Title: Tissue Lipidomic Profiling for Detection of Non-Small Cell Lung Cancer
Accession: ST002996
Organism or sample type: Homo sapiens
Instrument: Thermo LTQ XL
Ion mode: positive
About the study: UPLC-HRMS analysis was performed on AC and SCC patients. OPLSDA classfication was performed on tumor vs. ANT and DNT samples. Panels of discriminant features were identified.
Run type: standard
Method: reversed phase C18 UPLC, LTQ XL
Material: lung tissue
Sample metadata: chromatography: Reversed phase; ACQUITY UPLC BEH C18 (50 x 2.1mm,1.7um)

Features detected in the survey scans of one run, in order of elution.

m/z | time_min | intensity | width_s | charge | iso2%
199.242 | 17.05 | 2.7e3 | 16 | - | -
680.476 | 17.05 | 2.0e3 | 20 | - | -
282.267 | 17.05 | 1.5e3 | 19 | - | -
78.090 | 17.06 | 5.1e4 | 13 | - | -
103.094 | 17.06 | 1.3e4 | 10 | - | -
436.344 | 17.06 | 1.2e4 | 31 | - | -
101.070 | 17.06 | 4.2e3 | 41 | - | -
113.106 | 17.06 | 2.6e3 | 9 | - | -
86.059 | 17.06 | 2.2e3 | 11 | - | -
220.038 | 17.06 | 2.0e3 | 6 | - | -
822.749 | 17.08 | 5.2e3 | 10 | 1 | -
848.768 | 17.08 | 4.2e3 | 10 | - | -
967.336 | 17.08 | 3.3e3 | 8 | - | -
302.303 | 17.08 | 2.7e3 | 13 | - | -
199.260 | 17.08 | 2.5e3 | 12 | - | -
146.080 | 17.08 | 2.5e3 | 29 | - | -
315.868 | 17.08 | 2.3e3 | 8 | - | -
339.333 | 17.08 | 2.1e3 | 28 | - | -
69.636 | 17.08 | 1.7e3 | 15 | - | -
121.125 | 17.10 | 9.7e3 | 16 | - | -
268.076 | 17.10 | 3.5e3 | 10 | - | -
796.735 | 17.10 | 3.3e3 | 18 | 1 | -
103.114 | 17.10 | 2.9e3 | 18 | - | -
356.317 | 17.10 | 2.9e3 | 12 | - | -
318.298 | 17.10 | 2.3e3 | 18 | - | -
220.933 | 17.10 | 2.0e3 | 8 | - | -
252.160 | 17.10 | 1.9e3 | 10 | - | -
320.968 | 17.10 | 1.7e3 | 13 | - | -
85.083 | 17.11 | 3.5e4 | 44 | - | -
61.039 | 17.11 | 6.6e3 | 9 | - | -
824.768 | 17.11 | 2.4e3 | 10 | - | -
273.252 | 17.11 | 2.4e3 | 58 | - | -
196.153 | 17.11 | 2.4e3 | 6 | - | -
121.132 | 17.11 | 2.3e3 | 11 | - | -
876.798 | 17.11 | 2.2e3 | 11 | 1 | -
283.833 | 17.11 | 1.6e3 | 8 | - | -
306.241 | 17.11 | 1.6e3 | 8 | - | -
275.276 | 17.11 | 1.6e3 | 6 | - | -
117.146 | 17.11 | 1.4e3 | 7 | - | -
197.339 | 17.13 | 1.0e4 | 14 | - | -
